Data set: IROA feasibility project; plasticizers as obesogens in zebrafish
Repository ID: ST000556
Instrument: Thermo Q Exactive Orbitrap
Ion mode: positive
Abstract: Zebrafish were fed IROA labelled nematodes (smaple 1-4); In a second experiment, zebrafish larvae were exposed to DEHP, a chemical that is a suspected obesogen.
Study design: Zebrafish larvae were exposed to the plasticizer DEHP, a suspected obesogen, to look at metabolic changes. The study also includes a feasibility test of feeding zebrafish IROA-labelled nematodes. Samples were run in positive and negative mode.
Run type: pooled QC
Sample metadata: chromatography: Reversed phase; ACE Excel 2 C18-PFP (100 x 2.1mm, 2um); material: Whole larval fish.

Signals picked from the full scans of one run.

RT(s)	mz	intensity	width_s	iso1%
112	218.995	3.2e4	2	-
112	97.991	4.0e4	18	-
112	283.006	3.7e4	4	-
112	121.051	3.3e4	18	-
112	92.991	3.2e4	6	-
112	143.010	1.5e5	4	-
112	230.980	8.4e4	4	-
112	290.981	6.9e4	7	-
112	293.999	5.0e4	2	-
112	238.967	4.3e4	2	-
112	289.981	4.2e4	2	-
112	115.007	3.9e4	2	-
112	235.002	3.6e4	4	-
112	165.007	3.5e4	2	-
112	277.989	3.4e4	3	-
113	326.994	7.7e4	3	29
113	219.966	5.3e4	3	-
113	186.007	3.9e4	6	-
113	139.042	1.2e5	4	-
113	186.991	3.2e4	4	-
113	173.988	7.8e4	3	-
113	97.029	7.6e4	17	-
113	320.976	3.2e4	4	-
113	187.489	3.9e4	3	-
114	121.072	1.2e5	16	-
115	189.123	8.3e4	3	-
115	101.034	3.5e4	19	-
115	120.077	5.2e4	16	-
116	97.534	3.3e4	11	-
116	150.014	1.3e5	17	-
116	163.965	3.6e4	16	-
116	90.504	3.2e4	6	-
117	88.076	1.1e5	4	-
117	139.050	4.2e4	3	-
117	82.537	9.7e4	18	-
117	172.977	4.6e4	17	-
117	162.998	2.2e5	18	-
117	180.990	7.8e4	18	-
117	193.989	5.8e4	17	-
117	211.002	3.5e4	16	-
117	145.954	3.3e4	17	-
118	100.029	7.6e4	17	-
118	127.966	3.4e4	19	-
118	148.039	4.8e4	19	-
119	146.029	4.9e4	14	-
119	190.002	3.9e4	14	-
119	101.527	1.2e5	17	-
119	141.978	1.0e5	17	-
119	129.979	5.3e4	17	-
119	81.014	5.3e4	18	-
119	140.961	3.3e4	17	-
119	158.003	1.5e5	18	-
119	131.974	3.9e4	16	-
120	177.957	5.2e4	16	-
120	154.967	3.6e4	18	-
120	162.008	9.7e4	15	-
120	90.502	3.3e4	11	-
121	102.535	3.4e4	17	-
121	104.519	4.4e4	3	-
121	75.026	8.0e4	4	-
121	183.988	7.3e4	17	-
121	200.972	5.2e4	17	-
122	117.052	4.0e4	3	-
122	98.512	4.0e4	17	-
122	90.503	3.4e4	9	-
122	93.037	7.2e4	4	-
122	172.956	4.0e4	16	-
123	82.026	9.6e4	17	-
123	127.989	5.1e4	17	-
123	154.941	4.0e4	16	-
123	167.012	2.4e5	18	-
123	151.035	1.2e5	18	-
123	88.525	1.0e5	17	-
124	100.033	2.9e5	18	-
124	148.976	2.3e5	16	-
124	113.963	1.6e5	18	-
124	187.986	9.5e4	85	-
124	167.977	8.7e4	18	-
124	157.973	8.3e4	16	-
124	186.981	8.0e4	18	-
124	199.987	3.6e4	15	-
124	120.024	1.6e5	18	-
124	161.969	7.7e4	17	-
124	186.956	7.4e4	16	-
124	169.976	4.8e4	17	-
124	114.971	3.7e4	17	-
124	98.984	2.8e5	20	-
124	130.966	1.7e5	18	-
124	140.982	6.5e4	17	-
124	99.003	4.9e4	17	-
124	125.003	4.1e4	15	-
124	102.518	4.1e4	15	-
125	122.019	2.2e5	18	-
125	184.986	1.9e5	18	7
125	176.972	1.3e5	15	-
125	148.019	7.7e4	17	-
125	130.017	5.5e4	17	-
125	223.988	4.9e4	18	-
125	195.968	8.3e4	15	-
125	144.992	7.0e4	15	-
125	126.998	3.2e4	16	-
126	100.529	3.9e4	16	-
126	166.986	3.2e4	14	-
126	102.970	3.1e5	17	-
126	120.981	9.0e4	16	-
126	90.020	6.9e4	17	-
126	152.947	3.3e4	15	-
126	147.989	3.2e4	16	-
127	88.521	4.6e4	17	-
127	116.966	1.0e5	18	-
127	138.986	8.4e4	17	-
128	139.964	1.1e5	18	-
128	142.962	4.5e4	18	-
128	137.987	1.1e5	18	-
128	119.001	5.1e4	16	-
128	106.992	3.8e4	17	-
128	171.992	1.5e5	17	-
128	79.520	8.4e4	19	-
128	91.024	7.3e4	18	-
128	91.524	5.2e4	17	-
128	97.534	3.6e4	6	-
129	132.004	5.7e4	19	-
129	164.994	3.8e4	17	-
129	115.050	3.2e4	18	-
129	143.958	7.0e4	18	-
129	110.009	1.5e5	21	-
129	138.995	9.6e4	2	-
129	90.006	2.3e5	1	-
129	212.943	3.8e4	1	-
129	108.016	2.7e5	2	-
129	102.531	7.0e4	2	-
129	120.027	6.3e4	1	-
129	120.522	6.1e4	2	-
129	104.045	3.6e4	18	-
129	275.054	3.4e4	2	-
130	216.985	1.8e5	3	-
130	202.985	1.3e5	3	-
130	225.010	7.2e4	2	-
130	185.022	6.9e4	3	-
130	100.009	6.6e4	2	-
130	102.512	3.9e4	2	-
130	266.961	3.7e4	1	-
130	227.997	3.7e4	2	-
130	123.025	3.6e4	2	-
130	177.134	3.3e4	7	-
130	226.001	1.6e5	3	-
130	193.010	1.5e5	4	-
130	250.988	7.6e4	2	-
130	118.506	7.3e4	2	-
130	220.977	6.7e4	2	-
130	184.974	5.7e4	1	-
130	141.072	5.4e4	16	-
130	213.017	5.3e4	3	-
130	165.016	4.8e4	1	-
130	221.964	8.0e4	2	-
130	122.529	6.0e4	2	-
130	102.016	6.4e4	2	-
130	131.032	6.4e4	2	-
130	176.967	2.1e5	6	-
130	109.500	8.6e4	2	-
131	319.010	1.7e5	6	-
131	274.986	8.6e4	4	-
131	130.984	8.1e4	1	-
131	267.056	7.9e4	4	-
131	270.048	3.8e4	2	-
131	301.004	3.2e5	4	-
131	330.042	2.9e5	5	-
131	205.037	1.4e5	3	-
131	144.519	1.2e5	2	-
131	267.031	9.5e4	2	-
131	96.006	2.0e5	1	-
131	149.009	1.2e5	4	-
131	190.992	1.1e5	1	-
131	162.990	9.0e4	3	-
131	292.000	5.4e4	1	-
131	271.040	5.0e4	2	-
131	107.062	1.6e5	3	-
131	172.037	1.2e5	1	-
131	149.508	1.1e5	2	-
131	84.064	5.5e4	8	-
132	152.004	3.2e5	3	-
132	141.077	2.2e5	4	-
132	381.012	2.0e5	5	-
132	134.533	1.9e5	2	-
132	288.008	1.2e5	3	-
132	267.012	5.1e4	3	-
132	289.051	2.7e5	4	-
132	373.028	2.4e5	4	-
132	297.010	2.4e5	2	-
132	331.034	2.3e5	5	-
132	109.032	1.5e5	3	-
132	154.084	1.3e5	2	-
132	176.065	7.4e4	2	-
132	131.016	5.5e4	2	-
132	80.948	4.7e4	4	-
132	146.016	1.6e5	2	-
132	294.004	4.8e4	3	-
132	135.030	1.8e5	4	-
132	119.016	3.1e5	3	-
132	103.022	2.6e5	15	-
